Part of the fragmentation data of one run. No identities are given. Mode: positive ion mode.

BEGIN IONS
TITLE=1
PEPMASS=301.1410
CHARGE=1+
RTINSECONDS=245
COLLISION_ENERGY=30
214.205 2
301.141 100
END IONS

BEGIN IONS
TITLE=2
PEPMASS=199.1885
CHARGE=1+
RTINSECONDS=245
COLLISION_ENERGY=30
74.097 2
80.948 1
82.945 1
100.076 1
199.189 100
END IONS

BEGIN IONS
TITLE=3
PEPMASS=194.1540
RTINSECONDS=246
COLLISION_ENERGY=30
98.060 2
135.044 5
194.154 100
END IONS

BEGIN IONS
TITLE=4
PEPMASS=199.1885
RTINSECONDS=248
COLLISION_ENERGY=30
74.097 3
80.948 1
82.945 1
100.076 1
199.189 100
END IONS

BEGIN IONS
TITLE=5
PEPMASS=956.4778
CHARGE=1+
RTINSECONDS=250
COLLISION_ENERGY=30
88.112 100
119.085 3
869.372 4
END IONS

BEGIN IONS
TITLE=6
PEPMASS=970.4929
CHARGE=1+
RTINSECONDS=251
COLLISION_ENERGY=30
85.101 2
102.128 100
119.085 3
869.372 6
END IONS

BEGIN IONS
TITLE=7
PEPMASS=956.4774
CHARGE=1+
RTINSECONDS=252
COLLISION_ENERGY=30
88.112 100
869.373 2
END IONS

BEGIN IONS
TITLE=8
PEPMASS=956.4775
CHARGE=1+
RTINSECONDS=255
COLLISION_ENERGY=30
88.112 100
119.085 3
869.370 5
END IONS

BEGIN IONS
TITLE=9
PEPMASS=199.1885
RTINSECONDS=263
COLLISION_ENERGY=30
74.096 2
100.076 1
199.189 100
END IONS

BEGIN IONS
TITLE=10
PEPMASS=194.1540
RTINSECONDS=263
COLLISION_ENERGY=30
98.060 2
104.070 1
135.044 5
194.154 100
END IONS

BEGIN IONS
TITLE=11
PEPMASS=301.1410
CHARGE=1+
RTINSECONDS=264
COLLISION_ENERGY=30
301.141 100
END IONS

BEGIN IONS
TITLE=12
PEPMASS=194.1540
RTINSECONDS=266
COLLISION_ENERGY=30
98.060 1
104.070 1
135.044 5
194.154 100
END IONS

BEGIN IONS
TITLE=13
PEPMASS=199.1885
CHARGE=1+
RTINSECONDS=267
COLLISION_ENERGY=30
74.096 2
83.085 1
100.076 1
199.189 100
END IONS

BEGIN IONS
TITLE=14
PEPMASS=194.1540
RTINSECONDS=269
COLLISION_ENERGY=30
98.060 2
104.070 1
135.044 4
194.154 100
END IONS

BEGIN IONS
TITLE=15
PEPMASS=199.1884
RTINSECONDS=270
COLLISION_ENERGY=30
74.096 2
100.075 1
199.189 100
END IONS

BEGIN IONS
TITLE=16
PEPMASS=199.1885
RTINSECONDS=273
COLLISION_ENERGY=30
74.096 2
100.076 1
199.189 100
END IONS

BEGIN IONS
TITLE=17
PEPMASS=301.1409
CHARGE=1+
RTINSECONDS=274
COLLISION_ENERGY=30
214.762 3
301.142 100
END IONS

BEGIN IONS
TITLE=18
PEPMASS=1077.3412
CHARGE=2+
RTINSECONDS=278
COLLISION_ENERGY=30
71.072 2
74.050 2
80.613 3
80.619 2
86.096 26
146.982 19
502.500 3
542.490 89
543.493 27
666.483 78
667.485 27
725.556 100
726.559 37
727.561 3
1428.119 8
1429.121 8
END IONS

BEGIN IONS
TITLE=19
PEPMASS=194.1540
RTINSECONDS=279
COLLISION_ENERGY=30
98.060 2
135.044 4
194.154 100
END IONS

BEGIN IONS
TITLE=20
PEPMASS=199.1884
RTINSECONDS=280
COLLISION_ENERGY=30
74.096 2
100.075 1
199.189 100
END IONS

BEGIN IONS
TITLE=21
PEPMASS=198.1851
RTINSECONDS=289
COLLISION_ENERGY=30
83.086 1
198.185 100
END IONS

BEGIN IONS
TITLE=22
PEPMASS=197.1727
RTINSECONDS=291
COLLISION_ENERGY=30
197.173 100
END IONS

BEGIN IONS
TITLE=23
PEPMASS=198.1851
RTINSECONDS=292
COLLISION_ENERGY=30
83.086 1
97.101 1
198.185 100
END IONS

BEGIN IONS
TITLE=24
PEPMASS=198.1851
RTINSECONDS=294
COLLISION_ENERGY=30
83.086 1
198.185 100
END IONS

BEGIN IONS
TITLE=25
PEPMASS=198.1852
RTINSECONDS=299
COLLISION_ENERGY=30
83.086 1
198.185 100
END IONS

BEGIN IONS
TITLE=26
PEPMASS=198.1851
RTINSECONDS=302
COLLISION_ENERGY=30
83.085 1
97.101 1
198.185 100
END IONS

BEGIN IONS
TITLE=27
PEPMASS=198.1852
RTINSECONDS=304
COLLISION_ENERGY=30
83.086 1
97.101 1
198.185 100
END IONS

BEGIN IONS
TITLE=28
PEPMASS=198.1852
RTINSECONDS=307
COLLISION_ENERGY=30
83.086 1
97.101 1
198.185 100
END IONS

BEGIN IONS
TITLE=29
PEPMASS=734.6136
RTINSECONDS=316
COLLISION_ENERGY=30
86.096 9
125.000 5
184.073 100
185.076 2
END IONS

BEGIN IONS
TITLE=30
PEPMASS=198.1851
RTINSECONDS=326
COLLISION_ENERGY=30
83.086 1
97.101 1
198.185 100
END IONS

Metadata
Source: Homo sapiens
MS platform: Thermo Q Exactive HF hybrid Orbitrap
Mass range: lowmz
Genotype: wild type
Material: iPSC-derived cardiomyocytes
Time: 12 days
Method: reversed phase C18, positive mode
Treatment: fatty acid supplementation
Dataset: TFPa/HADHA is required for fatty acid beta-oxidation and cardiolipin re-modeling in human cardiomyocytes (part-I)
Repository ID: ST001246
